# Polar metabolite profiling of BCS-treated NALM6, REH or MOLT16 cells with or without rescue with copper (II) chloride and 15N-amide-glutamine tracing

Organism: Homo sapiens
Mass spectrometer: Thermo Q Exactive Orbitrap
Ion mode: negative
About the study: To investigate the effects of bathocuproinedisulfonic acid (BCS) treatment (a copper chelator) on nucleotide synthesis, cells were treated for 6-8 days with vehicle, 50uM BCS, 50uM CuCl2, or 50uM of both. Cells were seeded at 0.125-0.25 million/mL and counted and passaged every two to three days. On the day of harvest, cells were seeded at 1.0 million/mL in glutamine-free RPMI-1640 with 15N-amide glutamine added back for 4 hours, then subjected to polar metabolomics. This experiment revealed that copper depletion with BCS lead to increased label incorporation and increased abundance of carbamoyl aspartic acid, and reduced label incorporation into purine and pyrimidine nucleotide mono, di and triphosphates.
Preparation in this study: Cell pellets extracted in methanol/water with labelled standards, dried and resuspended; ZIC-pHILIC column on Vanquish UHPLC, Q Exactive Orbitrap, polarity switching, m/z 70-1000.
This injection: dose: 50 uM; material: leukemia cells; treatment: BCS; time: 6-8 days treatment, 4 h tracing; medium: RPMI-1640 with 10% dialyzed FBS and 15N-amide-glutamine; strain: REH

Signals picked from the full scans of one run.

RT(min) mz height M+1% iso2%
1.88 374.246 1.8e6 22 -
1.88 794.555 7.9e5 44 -
1.88 260.993 7.7e5 19 -
1.88 763.562 6.4e5 51 -
1.88 259.985 5.9e5 - -
1.88 798.250 4.2e5 - -
1.88 212.003 4.1e5 - -
1.88 151.982 3.9e5 - -
1.88 305.019 3.6e5 - -
1.88 422.767 3.2e5 26 -
1.88 744.556 3.2e5 - -
1.88 94.754 2.8e5 - -
1.88 108.005 2.7e5 - -
1.88 105.752 2.7e5 - -
1.88 337.013 2.6e5 - -
1.88 815.030 2.2e5 - -
1.88 860.610 2.2e5 50 -
1.88 426.987 2.1e5 - -
1.88 832.572 1.9e5 - -
1.88 271.229 1.9e5 - -
1.88 289.024 1.8e5 - -
1.88 341.061 1.8e5 - -
1.88 840.540 1.7e5 - -
1.88 236.106 1.7e5 - -
1.88 253.218 1.7e5 - -
1.88 318.999 1.6e5 - -
1.88 209.156 1.5e5 - -
1.88 87.045 1.5e5 - -
1.88 473.075 1.5e5 - -
1.88 804.579 1.5e5 - -
1.88 278.984 1.4e5 - -
1.90 454.969 2.2e6 17 -
1.90 364.986 1.8e6 - -
1.90 265.029 1.1e6 - -
1.90 276.988 1.1e6 - -
1.90 485.993 4.2e5 19 -
1.90 382.998 2.6e5 - -
1.90 394.007 1.8e5 - -
1.90 349.009 2.2e6 14 9
1.90 792.540 1.2e6 - -
1.90 180.014 1.1e6 - -
1.90 227.203 5.6e5 - -
1.90 872.602 3.9e5 - -
1.90 348.038 3.5e5 - -
1.90 185.970 3.4e5 - -
1.90 94.115 3.4e5 - -
1.90 239.130 2.8e5 - -
1.90 716.525 2.8e5 66 -
1.90 423.221 2.7e5 - -
1.90 895.592 1.8e5 - -
1.92 408.981 1.0e6 - -
1.92 379.027 4.3e5 - -
1.92 379.198 2.6e5 - -
1.92 528.274 1.8e5 - -
1.93 274.003 4.4e5 23 -
1.93 135.032 4.3e5 - -
1.93 168.968 4.1e5 - -
1.93 210.042 3.5e5 - -
1.93 379.040 3.5e5 - -
1.93 244.009 3.4e5 - -
1.93 179.019 3.2e5 - -
1.93 154.003 2.7e5 - -
1.93 506.979 2.6e5 - -
1.93 806.557 2.5e5 - -
1.93 185.156 2.5e5 - -
1.93 205.161 2.4e5 - -
1.93 82.030 1.7e5 - -
1.93 309.985 1.5e5 - -
1.93 740.512 1.5e5 - -
1.93 195.140 1.5e5 - -
1.93 316.011 1.4e5 - -
1.95 199.172 4.6e5 - -
1.95 258.008 4.4e5 - -
1.95 248.081 4.1e5 - -
1.95 482.255 2.8e5 - -
1.95 410.979 2.4e5 - -
1.95 379.204 2.3e5 - -
1.95 409.985 2.1e5 - -
1.95 154.005 1.8e5 - -
1.95 225.011 1.7e5 - -
1.95 752.553 1.5e5 - -
1.95 832.987 1.5e5 - -
1.95 378.817 1.4e5 - -
1.97 549.961 1.9e6 26 7
1.97 456.975 5.2e5 22 55
1.97 393.023 4.1e5 - -
1.97 349.978 3.2e5 - -
1.97 233.156 2.6e5 - -
1.97 363.979 2.6e5 - -
1.97 352.982 2.5e5 - -
1.97 584.358 2.4e5 36 -
1.97 639.900 2.2e5 - -
1.97 423.222 2.2e5 - -
1.97 153.993 2.0e5 - -
1.97 498.290 1.9e5 - -
1.97 226.182 1.7e5 - -
1.97 213.187 1.5e5 - -
1.97 227.166 1.5e5 - -
1.97 211.135 1.4e5 - -
1.99 350.985 2.7e5 - -
2.00 251.484 1.7e5 - -
2.00 503.975 1.7e5 - -
2.00 223.135 1.4e5 - -
2.02 548.968 1.1e6 - -
2.02 332.976 1.5e5 - -
2.02 130.043 1.4e5 - -
2.02 213.151 1.4e5 - -
2.05 262.065 1.4e5 - -
2.07 192.050 1.2e6 11 -
2.07 171.140 7.7e5 - -
2.07 165.042 3.3e5 - -
2.07 790.541 2.8e5 - -
2.07 482.757 2.3e5 - -
2.07 350.014 1.9e5 - -
2.07 213.079 1.6e5 - -
2.07 804.578 1.4e5 - -
2.09 333.092 8.7e5 23 -
2.09 289.102 2.4e5 23 -
2.10 272.051 4.7e5 - -
2.10 212.013 3.1e5 - -
2.10 101.025 1.5e5 - -
2.10 221.083 1.5e5 - -
2.10 214.010 1.4e5 - -
2.12 376.063 2.3e5 - -
2.12 185.113 1.8e5 - -
2.12 591.945 1.7e5 - -
2.14 242.053 6.6e5 - -
2.14 316.040 4.4e5 - -
2.14 279.045 2.9e5 - -
2.14 143.109 1.1e6 10 -
2.14 770.055 6.2e5 - -
2.14 132.058 3.3e5 - -
2.14 120.058 2.1e5 - -
2.14 94.115 1.7e5 - -
2.14 171.069 1.4e5 - -
2.16 242.177 2.1e6 15 -
2.17 254.053 3.2e5 - -
2.17 115.042 1.7e5 - -
2.17 93.035 1.7e5 - -
2.19 391.286 1.5e6 27 -
2.19 272.063 7.5e5 14 -
2.19 332.072 1.8e5 - -
2.19 129.094 8.3e5 - -
2.19 151.011 4.1e5 - -
2.19 378.023 4.1e5 - -
2.19 393.981 2.6e5 20 -
2.19 123.017 2.5e5 - -
2.19 771.058 2.3e5 52 -
2.19 284.050 2.2e5 - -
2.19 152.019 1.7e5 - -
2.19 249.150 1.4e5 - -
2.22 268.073 7.1e5 - -
2.22 197.997 3.2e5 - -
2.22 172.959 2.2e5 - -
2.24 457.054 5.5e5 24 12
2.24 295.898 2.3e5 - -
2.24 350.017 1.4e5 - -
2.26 438.992 1.7e5 - -
2.27 129.094 8.8e5 - -
2.27 185.119 1.8e5 - -
2.27 350.985 1.5e5 - -
2.29 228.161 3.5e5 - -
2.31 185.988 1.9e5 - -
2.34 570.041 2.8e5 27 -
2.36 547.079 1.7e5 30 -
2.36 171.104 4.1e5 - -
2.36 458.069 2.4e5 - -
2.36 178.985 1.4e5 - -
2.38 443.039 1.6e5 - -
2.39 503.983 1.8e6 16 6
2.39 176.037 3.6e5 - -
2.39 527.035 3.0e5 22 -
2.39 255.061 2.3e5 - -
2.41 560.993 5.3e5 20 -
2.41 192.014 2.2e6 12 -
2.41 277.029 1.8e6 14 6
2.41 115.078 1.8e6 - -
2.41 125.989 1.6e6 - -
2.41 141.984 1.4e6 - -
2.41 126.997 1.2e6 - -
2.41 279.993 1.1e6 12 -
2.41 703.997 8.6e5 38 -
2.41 127.987 6.5e5 - -
2.41 206.005 4.9e5 - -
2.41 143.981 4.3e5 - -
2.41 128.994 3.7e5 - -
2.41 276.012 3.0e5 - -
2.41 260.050 2.2e5 - -
2.41 206.058 2.2e5 - -
2.41 207.013 1.9e5 - -
2.43 518.052 2.1e6 27 4
2.43 396.034 1.7e5 - -
2.43 526.167 1.7e5 - -
2.44 133.042 2.2e6 - -
2.44 107.063 1.8e6 - -
2.44 515.982 1.5e6 24 10
2.44 334.051 1.3e6 19 2
2.44 122.026 9.6e5 - -
2.44 134.050 7.5e5 - -
2.44 117.048 6.8e5 - -
2.44 150.045 6.7e5 - -
2.44 167.048 6.6e5 - -
2.44 137.037 6.6e5 - -
2.44 197.013 6.1e5 - -
2.44 253.047 6.0e5 - -
2.44 153.024 5.2e5 - -
2.44 129.057 4.9e5 - -
2.44 112.042 4.7e5 - -
2.44 584.111 4.6e5 - -
2.44 94.030 4.4e5 - -
2.44 491.106 4.2e5 31 -
2.44 278.013 3.4e5 22 -
2.44 108.066 3.3e5 - -
2.44 157.088 3.2e5 - -
2.44 229.024 3.1e5 - -
2.44 312.996 3.0e5 - -
2.44 111.058 3.0e5 - -
2.44 373.992 2.7e5 - -
2.44 213.965 2.5e5 - -
2.44 123.022 2.5e5 - -
2.44 677.052 2.0e5 20 -
2.44 421.018 1.9e5 - -
2.44 323.035 1.8e5 - -
2.44 745.560 1.6e5 - -
2.44 232.025 1.6e5 - -
2.44 504.074 1.5e5 - -
2.44 214.146 1.5e5 - -
2.44 183.104 1.5e5 - -
2.44 505.122 1.4e5 - -
2.44 173.120 1.4e5 - -
2.44 435.063 1.4e5 - -
2.44 271.228 1.4e5 - -
2.46 497.094 9.6e5 19 -
2.46 561.149 1.6e5 45 -
2.46 106.042 1.0e6 - -
2.46 105.047 7.5e5 - -
2.46 109.042 7.3e5 - -
2.46 95.025 5.7e5 - -
2.46 132.058 4.8e5 - -
2.46 106.018 4.4e5 - -
2.46 257.982 3.6e5 - -
2.46 119.027 3.5e5 - -
2.46 93.046 3.3e5 - -
2.46 140.037 3.1e5 - -
2.46 157.053 3.0e5 - -
2.46 139.053 2.6e5 - -
2.46 120.058 2.0e5 - -
2.46 82.041 1.7e5 - -
2.46 236.106 1.4e5 - -
2.49 135.052 1.2e6 - -
2.49 392.057 1.5e5 - -
2.49 324.019 1.5e5 - -
2.51 620.041 3.2e5 27 -
2.51 183.996 2.7e5 - -
2.51 843.560 2.0e5 - -
2.51 151.041 1.8e5 - -
2.51 683.039 1.4e5 - -
2.53 290.991 3.4e5 - -
2.53 147.058 7.6e5 - -
2.53 805.986 2.7e5 40 -
2.53 347.019 1.9e5 - -
2.53 179.001 1.8e5 - -
2.53 254.699 1.8e5 - -
2.53 185.156 1.5e5 - -
2.53 137.026 1.4e5 - -
2.56 177.032 4.8e5 - -
2.56 337.992 2.4e5 - -
2.56 795.560 2.0e5 - -
2.56 93.035 1.8e5 - -
2.56 768.554 1.4e5 - -
2.56 149.995 1.4e5 - -
2.58 605.972 1.8e5 43 15
2.58 591.159 2.6e5 48 8
2.58 210.024 2.5e5 - -
2.58 419.004 2.0e5 - -
2.61 135.100 5.2e5 - -
2.61 172.959 3.0e5 - -
2.61 178.985 1.8e5 - -
2.61 149.002 1.7e5 - -
2.61 120.058 1.5e5 - -
2.61 353.100 1.4e5 - -
2.63 135.053 8.3e5 - -
2.63 192.068 3.7e5 - -
2.63 143.073 1.7e5 - -
2.63 197.013 1.6e5 - -
2.63 151.007 1.4e5 - -
2.66 849.606 1.4e5 - -
2.68 173.003 1.5e5 - -
2.71 261.938 6.9e5 3 -
2.71 337.981 1.7e5 - -
2.71 176.037 1.5e5 - -
2.73 310.003 7.6e5 14 -
2.73 126.013 7.0e5 - -
2.73 413.943 5.9e5 16 16
2.73 260.035 2.7e5 - -
2.73 219.078 2.4e5 - -
2.73 266.013 2.0e5 - -
2.73 483.024 1.9e5 - -
2.73 135.042 1.9e5 - -
2.75 135.063 6.7e5 - -
2.75 163.053 5.4e5 - -
2.75 247.073 4.2e5 - -
2.75 181.063 2.6e5 - -
2.75 128.010 2.2e5 - -
2.75 149.001 1.8e5 - -
2.75 384.963 1.6e5 - -
2.75 132.058 1.5e5 - -
2.75 204.052 1.5e5 - -
2.75 148.989 1.4e5 - -
2.75 148.025 1.4e5 - -
2.77 536.097 1.5e5 - -
2.78 135.063 7.2e5 - -
2.78 552.094 4.2e5 - -
2.78 260.531 1.9e5 - -
2.78 115.042 1.4e5 - -
2.78 133.996 1.4e5 - -
2.83 144.032 4.4e5 - -
2.83 122.997 2.2e5 - -
2.83 520.072 1.6e5 - -
2.83 788.546 1.5e5 - -
2.85 577.090 8.5e5 - -
2.85 260.029 6.1e5 - -
2.85 190.056 3.4e5 - -
2.85 135.016 3.0e5 - -
2.85 763.034 2.6e5 - -
2.85 101.061 2.2e5 - -
2.85 151.007 1.6e5 - -
2.88 161.991 1.1e6 - -
2.88 448.966 3.9e5 - -
2.88 84.009 2.4e5 - -
2.88 179.990 2.1e5 - -
2.88 197.978 1.7e5 - -
2.88 415.008 1.6e5 - -
2.90 150.003 1.6e6 - -
2.90 180.989 1.5e6 - -
2.90 265.029 6.0e5 - -
2.90 135.053 5.7e5 - -
2.90 519.071 4.8e5 - -
2.90 172.959 3.0e5 - -
2.90 578.093 2.6e5 - -
2.90 564.023 2.2e5 - -
2.90 99.020 1.4e5 - -
2.90 439.046 1.4e5 - -
2.93 447.975 7.8e5 - -
2.93 100.041 4.9e5 - -
2.93 309.019 4.0e5 14 -
2.93 353.050 2.8e5 27 -
2.93 734.008 2.8e5 - -
2.93 116.037 2.1e5 - -
2.94 563.020 8.3e5 - -
2.94 650.041 3.0e5 44 -
2.95 147.022 1.6e6 - -
2.95 121.031 1.5e6 8 -
2.95 871.591 1.4e5 - -
2.97 548.063 5.9e5 - -
2.97 533.993 6.6e5 21 -
2.97 295.040 4.8e5 20 -
2.97 679.068 2.5e5 - -
2.97 522.084 2.2e5 - -
2.97 178.985 2.2e5 - -
2.97 151.995 2.0e5 - -
2.97 136.042 1.9e5 - -
2.97 198.042 1.5e5 - -
2.97 526.133 1.5e5 15 -
2.97 210.042 1.5e5 - -
2.97 338.100 1.4e5 - -
2.99 253.047 6.6e5 - -
2.99 354.030 2.1e5 10 -
3.00 397.948 2.2e6 - -
3.00 407.002 5.2e5 21 -
3.00 199.992 2.5e5 - -
3.00 368.966 2.3e5 - -
3.00 512.063 2.3e5 - -
3.00 299.041 2.0e5 34 -
3.00 325.051 1.8e5 - -
3.00 549.066 1.7e5 - -
3.02 199.984 1.6e6 - -
3.02 135.064 4.4e5 - -
3.02 197.978 2.8e5 - -
3.05 209.058 1.1e6 - -
3.05 179.047 5.7e5 - -
3.05 398.951 3.2e5 - -
3.05 197.997 2.7e5 - -
3.05 132.058 2.3e5 - -
3.05 120.058 1.8e5 - -
3.05 522.854 1.6e5 - -
3.05 152.037 1.5e5 - -
3.07 492.878 3.4e5 - -
3.07 198.987 2.2e5 - -
3.09 578.074 3.4e5 29 -
3.10 219.042 2.5e5 - -
3.10 108.005 2.5e5 - -
3.12 680.050 1.5e5 - -
3.12 340.014 5.2e5 - -
3.12 197.979 2.7e5 - -
3.12 491.885 2.7e5 - -
3.12 399.943 2.4e5 - -
3.12 135.100 1.6e5 - -
3.12 149.001 1.5e5 - -
3.12 114.021 1.4e5 - -
